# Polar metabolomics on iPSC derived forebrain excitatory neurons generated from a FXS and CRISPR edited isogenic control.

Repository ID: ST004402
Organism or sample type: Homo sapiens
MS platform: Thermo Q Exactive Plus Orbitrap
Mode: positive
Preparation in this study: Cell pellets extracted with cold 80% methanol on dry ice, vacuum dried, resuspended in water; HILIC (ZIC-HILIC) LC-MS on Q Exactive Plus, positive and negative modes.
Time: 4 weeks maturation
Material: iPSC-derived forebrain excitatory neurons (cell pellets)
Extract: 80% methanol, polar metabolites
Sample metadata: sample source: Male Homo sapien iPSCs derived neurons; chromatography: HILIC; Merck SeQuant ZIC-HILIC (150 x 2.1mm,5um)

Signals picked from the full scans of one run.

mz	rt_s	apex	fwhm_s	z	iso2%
164.115	825	2.1e4	22	-	-
86.097	827	3.3e5	67	-	-
118.082	827	6.7e4	30	-	-
233.915	827	5.7e4	88	-	-
204.007	827	3.3e4	65	-	-
117.139	827	2.8e4	20	-	-
137.082	827	2.7e4	16	-	-
283.165	827	2.6e4	177	-	-
398.265	827	2.5e4	35	-	-
242.999	827	2.5e4	6	-	-
148.087	827	2.1e4	15	-	-
95.061	828	4.3e5	23	-	-
164.107	828	2.7e4	62	-	-
196.133	828	2.3e4	20	-	-
168.077	828	2.1e4	6	-	-
118.082	830	7.2e4	33	-	-
149.013	830	3.0e4	75	-	-
175.131	830	2.1e4	9	-	-
325.902	830	1.9e4	15	-	-
105.954	831	3.1e4	70	-	-
188.107	831	3.1e4	26	-	-
140.071	831	2.7e4	73	-	-
340.884	831	2.0e4	28	-	-
285.200	833	2.5e4	23	-	-
108.081	833	2.0e4	13	-	-
212.109	833	1.9e4	17	-	-
97.085	833	1.8e4	15	-	-
156.150	834	3.6e4	109	-	-
198.124	834	2.5e4	17	-	-
155.982	834	2.5e4	28	-	-
167.090	834	2.3e4	25	-	-
139.018	836	4.7e5	96	-	-
100.112	836	4.7e5	33	-	-
149.071	836	3.5e4	100	-	-
256.889	836	2.8e4	13	-	-
83.061	837	2.8e5	86	-	-
124.041	837	9.3e4	13	-	-
203.184	837	2.7e4	36	-	-
173.129	837	2.6e4	15	-	-
182.085	837	2.4e4	15	-	-
155.107	837	2.3e4	28	-	-
209.154	837	2.0e4	12	-	-
118.091	838	6.4e4	25	-	-
205.004	838	3.2e4	179	-	-
183.169	838	2.5e4	25	-	-
222.112	840	4.3e4	118	-	-
123.081	840	2.7e4	45	-	-
314.269	840	2.4e4	10	-	-
153.091	840	2.1e4	17	-	-
153.066	840	2.1e4	39	-	-
206.190	840	1.7e4	10	-	-
132.077	841	3.6e4	32	-	-
198.087	841	2.3e4	22	-	-
261.121	841	2.3e4	41	-	-
184.133	841	2.3e4	42	-	-
163.098	841	2.3e4	20	-	-
115.055	841	2.2e4	6	-	-
133.105	841	2.1e4	10	-	-
83.050	843	2.0e4	19	-	-
285.200	843	1.9e4	15	-	-
213.215	843	1.9e4	19	-	-
194.137	844	2.8e4	126	-	-
234.149	844	2.7e4	41	-	-
97.065	844	2.4e4	33	-	-
148.087	844	1.9e4	16	-	-
150.128	844	1.6e4	15	-	-
162.112	846	3.9e4	41	-	-
160.097	846	3.2e4	158	-	-
87.100	846	3.2e4	35	-	-
146.165	846	2.8e4	28	-	-
160.116	846	2.2e4	17	-	-
212.085	847	5.1e4	46	-	-
326.280	847	3.4e4	64	-	-
190.134	847	2.5e4	10	-	-
229.235	847	2.2e4	35	-	-
142.052	847	2.1e4	13	-	-
180.904	847	1.8e4	9	-	-
226.904	849	2.4e4	128	-	-
277.967	849	2.2e4	19	-	-
117.960	849	2.1e4	13	-	-
204.007	850	3.5e4	15	-	-
458.848	850	2.4e4	26	-	-
340.884	850	2.3e4	12	-	-
382.853	850	1.8e4	28	-	-
322.873	851	3.6e4	134	-	-
341.880	851	2.5e4	10	-	-
130.032	851	2.4e4	10	-	-
325.903	851	2.4e4	12	-	-
133.105	853	2.8e4	35	-	-
172.146	853	2.8e4	30	-	-
88.073	853	2.7e4	20	-	-
232.169	853	2.5e4	16	-	-
186.149	853	2.0e4	57	-	-
136.112	853	2.0e4	7	-	-
235.180	853	1.7e4	9	-	-
529.985	854	3.2e4	94	-	-
180.138	854	2.9e4	36	-	-
118.069	854	2.8e4	42	-	-
260.880	854	2.0e4	10	-	-
280.984	854	1.8e4	15	-	-
244.902	856	2.2e4	65	-	-
250.051	857	8.7e4	61	-	-
120.092	857	3.1e4	16	-	-
183.168	857	2.5e4	25	-	-
251.200	857	2.3e4	32	-	-
137.107	857	1.7e4	17	-	-
159.076	857	1.6e4	9	-	-
100.112	859	3.9e5	6	-	-
134.081	859	2.6e4	44	-	-
105.074	859	2.4e4	73	-	-
173.129	859	1.8e4	19	-	-
195.968	860	2.5e4	12	-	-
256.890	860	2.5e4	33	-	-
137.082	862	2.6e4	35	-	-
228.196	862	2.1e4	13	-	-
108.081	862	2.0e4	12	-	-
185.128	862	1.9e4	16	-	-
118.074	862	1.8e4	19	-	-
200.165	863	1.9e4	22	-	-
192.102	863	1.9e4	17	-	-
236.995	865	3.1e4	65	-	-
187.108	865	2.0e4	39	-	-
175.114	865	1.8e4	19	-	-
183.113	865	1.7e4	13	-	-
114.092	866	4.7e5	12	-	-
131.118	866	4.4e5	32	-	-
100.112	866	4.1e5	13	-	-
227.102	866	2.1e4	17	-	-
398.830	866	1.8e4	15	-	-
132.077	866	1.7e4	10	-	-
124.041	867	1.1e5	30	-	-
120.091	867	4.5e4	55	-	-
252.144	867	3.2e4	106	-	-
184.133	867	2.5e4	25	-	-
155.107	867	2.3e4	28	-	-
133.086	867	1.8e4	13	-	-
302.887	867	1.5e4	12	-	-
71.069	869	2.7e4	45	-	-
220.169	869	2.3e4	73	-	-
119.040	869	1.5e4	12	-	-
83.061	870	2.5e5	20	1	-
107.049	870	2.3e4	20	-	-
235.080	870	2.3e4	7	-	-
164.115	870	2.1e4	23	-	-
84.056	870	2.0e4	29	-	-
147.055	870	1.9e4	13	-	-
118.082	872	6.0e4	48	-	-
212.085	872	5.0e4	61	-	-
188.107	872	2.0e4	15	-	-
187.144	872	1.7e4	10	-	-
116.962	872	1.7e4	13	-	-
146.980	873	3.3e5	51	1	-
135.077	873	2.4e4	26	-	-
196.170	873	2.1e4	17	-	-
127.098	875	6.9e4	57	-	-
181.122	875	2.9e4	74	-	-
285.200	875	2.9e4	23	-	-
354.867	875	2.6e4	13	-	-
311.269	875	2.1e4	15	-	-
277.967	875	2.0e4	9	-	-
206.190	875	1.8e4	13	-	-
241.179	876	2.8e4	129	-	-
170.093	876	2.0e4	12	-	-
126.103	876	2.0e4	55	-	-
260.011	876	1.9e4	28	-	-
128.954	878	2.7e5	128	-	-
87.100	878	3.1e4	33	-	-
215.094	878	2.9e4	39	-	-
153.091	878	2.5e4	38	-	-
183.113	878	2.0e4	16	-	-
162.112	878	2.0e4	20	-	-
104.037	878	1.5e4	15	-	-
146.154	879	2.6e4	31	-	-
108.056	879	2.3e4	107	-	-
177.127	879	2.2e4	17	-	-
152.057	879	1.8e4	13	-	-
117.960	879	1.6e4	13	-	-
213.123	881	2.9e4	99	-	-
146.165	881	2.5e4	55	-	-
106.052	881	2.4e4	13	-	-
241.216	881	2.3e4	10	-	-
168.077	881	2.0e4	33	-	-
180.904	881	2.0e4	17	-	-
164.070	881	1.6e4	29	-	-
142.052	882	2.8e4	19	-	-
227.102	882	2.0e4	13	-	-
238.144	882	1.9e4	28	-	-
112.087	883	2.5e5	9	-	-
398.264	883	2.9e4	58	-	-
171.157	883	2.5e4	134	-	-
74.077	883	2.5e4	161	-	-
242.999	883	2.1e4	58	-	-
341.880	883	1.9e4	15	-	-
137.107	885	2.0e4	22	-	-
458.848	885	1.8e4	17	-	-
184.169	885	1.7e4	19	-	-
192.102	885	1.7e4	9	-	-
70.066	886	2.5e5	15	1	-
118.090	886	6.0e4	45	-	-
709.934	886	3.5e4	16	-	-
